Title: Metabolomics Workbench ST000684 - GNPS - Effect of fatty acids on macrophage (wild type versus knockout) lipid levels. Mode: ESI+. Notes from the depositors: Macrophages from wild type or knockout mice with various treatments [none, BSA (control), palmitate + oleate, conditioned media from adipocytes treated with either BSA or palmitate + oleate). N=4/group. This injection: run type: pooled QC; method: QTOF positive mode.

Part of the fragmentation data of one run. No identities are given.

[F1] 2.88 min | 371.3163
M 5-20% | 71.0884 88.1123 101.0250 111.0384 129.0528 143.0826 241.1805 250.9672 281.0656 312.2942 326.3352 336.3004 354.2548
S 20-50% | 354.3466 355.0630
VS above 50% of base peak | 59.0629 266.9970 355.0796

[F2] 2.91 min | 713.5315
W below 5% | 59.0632 219.1717 357.1546 429.2853 435.3558 460.2250 460.2372 622.3799 623.3759 640.3538 653.3591 678.4048 678.4297 695.4886 696.4875 696.5490 711.2239
VS above 50% of base peak | 713.5272

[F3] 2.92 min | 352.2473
W below 5% | 59.0611 153.0558 157.0965 167.0152 197.1238 335.2597
M 5-20% | 57.0729 149.0236 205.0846 267.1380 279.0856 294.1609 299.2237 317.1561 317.2026 335.2763
VS above 50% of base peak | 74.0980 352.2472

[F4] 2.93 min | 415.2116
M 5-20% | 89.1168 380.3036 397.2170
S 20-50% | 88.1142 102.1305 135.0791 135.1115 253.1979 295.2004 348.3042 351.2997 365.2993 380.3394 398.3230
VS above 50% of base peak | 59.0632 119.0846 271.2035 397.3322

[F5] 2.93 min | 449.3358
W below 5% | 58.8939 88.1126 243.0170 309.2033 340.1868 349.3275 366.1971 366.2085 396.3216
VS above 50% of base peak | 59.0628 449.3388

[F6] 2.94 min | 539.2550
W below 5% | 107.0533 141.0725 213.0097 253.1267 357.0889 371.1053 373.0937 403.2327 463.2494 479.2513 521.1359
M 5-20% | 175.0142 231.0772 261.1146 477.2523 483.1968
S 20-50% | 159.0819
VS above 50% of base peak | 539.2589

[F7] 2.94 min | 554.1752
W below 5% | 73.0489 133.0853 339.0364 341.0277 420.1857 445.1291 503.1108 519.1516
M 5-20% | 207.0344 266.9988 297.0807 537.1548 537.4393
S 20-50% | 223.0619 281.0514 554.1792
VS above 50% of base peak | 355.0718 371.1025

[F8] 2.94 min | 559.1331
W below 5% | 246.2277 357.0782 358.0623 359.0660 360.0697 373.1136 374.1044 375.0756 375.1042 376.1101 485.2026 524.1302 542.1611 542.2642 542.3602
M 5-20% | 59.0625 503.1403
VS above 50% of base peak | 559.1340

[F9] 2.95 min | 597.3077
W below 5% | 119.0862 155.0257 219.1680 403.2190 477.2578 509.9452 535.2182 537.1775 537.2693 537.2931 537.3313 579.5138
M 5-20% | 59.0632 455.1349
VS above 50% of base peak | 597.3096

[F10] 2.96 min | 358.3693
W below 5% | 88.1146 95.0855 177.1342 229.0385 229.1300 248.2502 263.2719 265.0673 266.2550 309.2919 313.1354 340.2861 340.3062
M 5-20% | 256.9643 340.3584 341.3028
S 20-50% | 341.0945
VS above 50% of base peak | 358.3661

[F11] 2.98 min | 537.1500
M 5-20% | 59.0631 207.0349 211.0215 223.0656 229.0279 266.9944 433.3297 455.3179 477.2789 496.3098 519.1500 520.1055
S 20-50% | 281.0486 481.1568
VS above 50% of base peak | 355.0708 371.1005 403.2222 477.2534

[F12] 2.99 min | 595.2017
W below 5% | 184.0737 184.0912 211.0161 256.9668 265.1489 317.1237 317.2217 410.8673 533.2706 535.1393 535.2021 551.2632 577.2329 577.4822 593.3839
M 5-20% | 317.1079
S 20-50% | 59.0621
VS above 50% of base peak | 595.2013
